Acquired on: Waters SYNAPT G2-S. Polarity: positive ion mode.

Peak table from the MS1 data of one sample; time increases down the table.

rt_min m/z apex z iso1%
0.24 684.210 4.2e2 - -
0.24 550.626 4.1e2 - -
0.36 833.243 6.0e2 - -
0.37 459.476 5.7e2 - -
0.55 801.245 6.0e2 - -
0.57 759.219 2.1e3 - -
0.57 760.220 1.8e3 - -
0.57 179.034 7.9e2 - -
0.57 149.023 7.4e2 - -
0.59 246.151 1.7e3 - -
0.59 219.137 1.7e3 - -
0.59 187.096 1.3e3 - -
0.59 181.049 8.9e2 - -
0.59 194.155 7.2e2 - -
0.59 299.054 7.0e2 - -
0.61 363.216 1.5e3 - -
0.61 482.404 1.0e3 - -
0.61 137.023 6.8e2 - -
0.61 183.065 4.2e2 - -
0.63 329.065 2.2e3 - -
0.63 212.106 1.6e3 - -
0.63 212.164 1.6e3 - -
0.63 241.133 9.1e2 - -
0.63 297.075 7.9e2 - -
0.63 197.059 5.3e2 - -
0.63 279.195 5.2e2 - -
0.64 299.091 2.2e3 - -
0.64 204.102 1.9e3 - -
0.64 125.096 1.6e3 - -
0.64 206.154 1.3e3 - -
0.64 333.169 9.1e2 - -
0.64 127.112 8.3e2 - -
0.64 180.138 7.4e2 - -
0.64 166.123 7.1e2 - -
0.64 146.097 6.4e2 - -
0.64 337.237 5.9e2 - -
0.64 187.123 4.8e2 - -
0.66 136.076 1.7e3 - -
0.66 449.252 1.7e3 - -
0.66 193.133 1.5e3 - -
0.66 158.060 1.4e3 - -
0.66 183.101 1.3e3 - -
0.66 163.039 1.3e3 - -
0.66 200.106 1.1e3 - -
0.66 265.142 1.1e3 - -
0.66 264.159 8.6e2 - -
0.66 379.211 8.6e2 - -
0.66 261.006 8.3e2 - -
0.66 220.133 7.4e2 - -
0.66 103.054 7.1e2 - -
0.66 237.111 6.1e2 - -
0.66 333.204 6.0e2 - -
0.66 365.196 5.6e2 - -
0.66 243.137 5.5e2 - -
0.66 202.087 4.5e2 - -
0.66 135.044 4.1e2 - -
0.68 228.102 2.3e3 - -
0.68 117.057 1.3e3 - -
0.68 167.154 1.2e3 - -
0.68 227.118 1.0e3 - -
0.69 214.144 2.3e3 - -
0.69 196.133 2.3e3 - -
0.69 245.127 2.2e3 - -
0.69 381.027 2.0e3 - -
0.69 149.107 1.5e3 - -
0.69 213.111 1.2e3 - -
0.69 347.185 1.1e3 - -
0.69 610.183 8.0e2 - -
0.71 124.076 1.8e3 - -
0.71 179.117 1.6e3 - -
0.71 179.070 7.6e2 - -
0.71 263.127 7.4e2 - -
0.73 165.102 1.9e3 - -
0.73 157.101 1.8e3 - -
0.73 138.091 1.2e3 - -
0.73 147.044 1.0e3 - -
0.73 279.124 9.6e2 - -
0.73 129.069 7.8e2 - -
0.73 159.080 7.3e2 - -
0.73 232.097 7.2e2 - -
0.73 205.098 7.2e2 - -
0.75 238.107 2.4e3 - -
0.75 409.182 2.4e3 - -
0.75 175.111 2.3e3 - -
0.75 207.138 2.3e3 - -
0.75 193.122 2.3e3 - -
0.75 206.081 2.3e3 - -
0.75 207.101 2.3e3 - -
0.75 251.164 2.3e3 - -
0.75 276.125 2.3e3 - -
0.75 215.141 2.3e3 - -
0.75 163.075 2.2e3 - -
0.75 187.147 2.2e3 - -
0.75 126.055 2.2e3 - -
0.75 233.153 2.2e3 - -
0.75 194.081 2.2e3 - -
0.75 147.080 2.2e3 - -
0.75 225.124 2.2e3 - -
0.75 161.096 2.1e3 - -
0.75 210.112 2.1e3 - -
